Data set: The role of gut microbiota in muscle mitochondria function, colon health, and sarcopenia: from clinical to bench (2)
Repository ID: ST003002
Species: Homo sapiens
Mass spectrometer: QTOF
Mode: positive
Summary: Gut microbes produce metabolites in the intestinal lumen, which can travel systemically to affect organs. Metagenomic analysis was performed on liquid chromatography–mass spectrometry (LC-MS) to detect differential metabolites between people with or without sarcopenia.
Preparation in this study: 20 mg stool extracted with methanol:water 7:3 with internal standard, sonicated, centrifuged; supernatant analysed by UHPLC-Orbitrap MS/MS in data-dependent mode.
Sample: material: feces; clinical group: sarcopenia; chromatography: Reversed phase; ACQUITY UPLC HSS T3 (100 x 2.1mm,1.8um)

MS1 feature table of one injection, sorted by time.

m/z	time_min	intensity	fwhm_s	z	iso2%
98.470	1.01	3.3e2	5	-	-
150.092	1.02	1.3e3	3	-	-
123.092	1.02	1.1e3	6	-	-
144.139	1.02	4.5e2	3	-	-
223.021	1.02	3.3e2	6	-	-
153.103	1.02	8.0e2	7	-	-
69.070	1.02	7.1e2	3	-	-
117.055	1.02	5.8e2	2	-	-
270.976	1.02	5.5e2	9	-	-
150.951	1.02	5.3e2	9	-	-
149.107	1.03	1.0e3	3	-	-
158.118	1.03	9.3e2	3	-	-
144.113	1.03	4.8e2	2	-	-
103.123	1.04	4.1e2	2	-	-
225.126	1.04	3.7e2	3	-	-
176.165	1.05	9.1e2	2	-	-
152.071	1.05	8.9e2	3	-	-
140.107	1.05	4.6e2	3	-	-
253.154	1.05	3.5e2	3	-	-
269.158	1.05	3.4e2	3	-	-
99.092	1.06	6.0e2	2	-	-
347.228	1.06	3.5e2	2	-	-
206.118	1.07	1.0e3	3	-	-
187.144	1.07	6.6e2	3	-	-
331.233	1.07	5.2e2	8	-	-
205.118	1.07	4.7e2	2	-	-
185.129	1.08	1.2e3	5	-	-
204.102	1.08	8.0e2	7	-	-
491.246	1.09	4.5e2	5	-	-
96.045	1.11	8.6e2	5	-	-
125.107	1.11	6.4e2	4	-	-
317.218	1.11	6.3e2	5	-	-
114.092	1.11	3.9e2	5	-	-
168.102	1.12	1.1e3	4	-	-
175.108	1.12	8.1e2	3	-	-
184.144	1.12	7.8e2	4	-	-
186.087	1.12	7.3e2	4	-	-
207.113	1.12	6.6e2	10	-	-
246.145	1.12	6.2e2	5	-	-
294.180	1.12	3.5e2	4	-	-
212.140	1.12	1.4e3	3	-	-
215.139	1.12	1.3e3	5	-	-
154.087	1.12	1.2e3	9	-	-
344.181	1.12	9.7e2	3	-	-
164.074	1.12	9.5e2	2	-	-
158.092	1.12	8.7e2	3	-	-
271.166	1.12	8.6e2	4	-	-
168.065	1.12	8.4e2	2	-	-
297.145	1.12	7.8e2	3	-	-
242.111	1.12	6.9e2	3	-	-
187.108	1.12	6.8e2	3	-	-
238.107	1.12	6.7e2	2	-	-
251.139	1.12	6.6e2	4	-	-
102.055	1.12	6.5e2	6	-	-
162.058	1.12	6.3e2	2	-	-
262.130	1.12	5.9e2	2	-	-
56.050	1.12	5.6e2	2	-	-
240.123	1.12	5.5e2	3	-	-
112.087	1.12	5.4e2	5	-	-
253.118	1.12	4.9e2	17	-	-
170.083	1.12	4.8e2	7	-	-
94.041	1.12	4.0e2	34	-	-
194.081	1.12	3.6e2	3	-	-
198.075	1.12	3.5e2	6	-	-
319.158	1.12	3.1e2	2	-	-
266.142	1.12	3.1e2	3	-	-
159.028	1.13	1.2e3	3	-	-
299.160	1.13	1.1e3	3	-	-
231.144	1.13	9.8e2	3	-	-
243.135	1.13	9.7e2	3	-	-
199.108	1.13	9.6e2	4	-	-
203.139	1.13	9.6e2	3	-	-
244.129	1.13	8.6e2	4	-	-
359.265	1.13	8.5e2	3	-	-
212.093	1.13	8.5e2	4	-	-
112.051	1.13	8.4e2	5	-	-
259.139	1.13	7.9e2	3	-	-
201.124	1.13	7.2e2	4	-	-
91.055	1.13	6.8e2	2	-	-
274.140	1.13	6.8e2	3	-	-
110.035	1.13	6.6e2	2	-	-
273.145	1.13	6.4e2	4	-	-
271.138	1.13	6.1e2	3	-	-
290.136	1.13	6.0e2	3	-	-
214.118	1.13	6.0e2	2	-	-
235.119	1.13	5.8e2	4	-	-
331.161	1.13	5.7e2	2	-	-
260.124	1.13	5.6e2	4	-	-
312.191	1.13	5.3e2	4	-	-
282.121	1.13	5.2e2	2	-	-
181.102	1.13	5.2e2	3	-	-
224.092	1.13	5.1e2	14	-	-
337.138	1.13	5.1e2	2	-	-
252.124	1.13	5.0e2	4	-	-
80.050	1.13	5.0e2	3	-	-
279.134	1.13	4.8e2	3	-	-
298.176	1.13	4.8e2	2	-	-
140.107	1.13	4.8e2	3	-	-
147.044	1.13	4.5e2	3	-	-
232.130	1.13	4.5e2	4	-	-
